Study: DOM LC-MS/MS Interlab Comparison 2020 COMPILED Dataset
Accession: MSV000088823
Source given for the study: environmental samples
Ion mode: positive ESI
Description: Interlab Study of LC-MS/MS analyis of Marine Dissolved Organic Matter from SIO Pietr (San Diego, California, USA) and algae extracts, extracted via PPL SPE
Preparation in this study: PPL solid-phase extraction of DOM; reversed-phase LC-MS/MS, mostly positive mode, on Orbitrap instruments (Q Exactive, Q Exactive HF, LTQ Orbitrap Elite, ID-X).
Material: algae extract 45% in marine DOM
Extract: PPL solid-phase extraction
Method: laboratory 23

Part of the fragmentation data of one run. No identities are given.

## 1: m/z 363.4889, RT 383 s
(327.2032,51) (331.1308,999) (332.1341,176) (347.1257,42) (347.1620,42) (361.1778,42)

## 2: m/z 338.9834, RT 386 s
(179.0713,772) (180.0746,57) (196.0980,999) (197.1013,95) (305.1150,47) (321.1462,57) (322.1304,109) (322.1416,76) (337.1413,177) (337.1777,115)

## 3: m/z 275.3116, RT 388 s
(198.1136,531) (199.1170,54) (212.1294,63) (243.1354,74) (257.1510,64) (258.1351,999) (259.1385,141)

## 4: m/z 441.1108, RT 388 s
(259.1386,293) (275.1618,999) (277.1565,176) (278.1768,104) (283.1306,120) (423.1785,106) (424.1630,102) (439.1377,106) (439.1736,282) (439.2101,293)

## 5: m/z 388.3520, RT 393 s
(177.1132,297) (221.1397,82) (265.1661,51) (283.1768,76) (327.2032,59) (371.2297,999) (372.2330,171)

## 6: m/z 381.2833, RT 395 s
(201.1650,516) (246.1867,644) (283.1768,459) (351.1208,384) (363.1205,526) (363.1572,414) (364.1413,424) (365.1364,645) (379.1520,999) (379.1885,957)

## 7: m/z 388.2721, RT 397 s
(176.0928,103) (177.1132,357) (221.1397,97) (243.1717,114) (283.1767,84) (337.1414,105) (371.2297,999) (372.2331,164) (386.1833,154) (386.2196,87)

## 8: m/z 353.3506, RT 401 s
(319.1307,436) (321.1099,258) (321.1464,228) (335.1257,254) (335.1621,285) (336.1096,209) (336.1463,230) (337.1413,287) (351.1570,999) (351.1935,414)

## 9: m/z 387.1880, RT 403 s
(176.0927,693) (280.1056,662) (351.1573,684) (365.1731,692) (372.1672,606) (379.1888,503) (383.1472,887) (384.2041,528) (385.1626,822) (385.1991,999)

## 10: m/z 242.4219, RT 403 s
(168.1029,46) (182.1186,999) (183.1220,102) (210.1137,47)

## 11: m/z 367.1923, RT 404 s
(242.1401,451) (333.1465,106) (349.1414,167) (351.1569,94) (365.1365,136) (365.1728,999) (365.2094,114) (365.2168,102) (367.1885,783) (367.1956,165)

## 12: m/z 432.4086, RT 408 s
(177.1132,206) (221.1397,102) (265.1661,41) (309.1926,43) (327.2033,59) (415.2562,999) (416.2595,217)
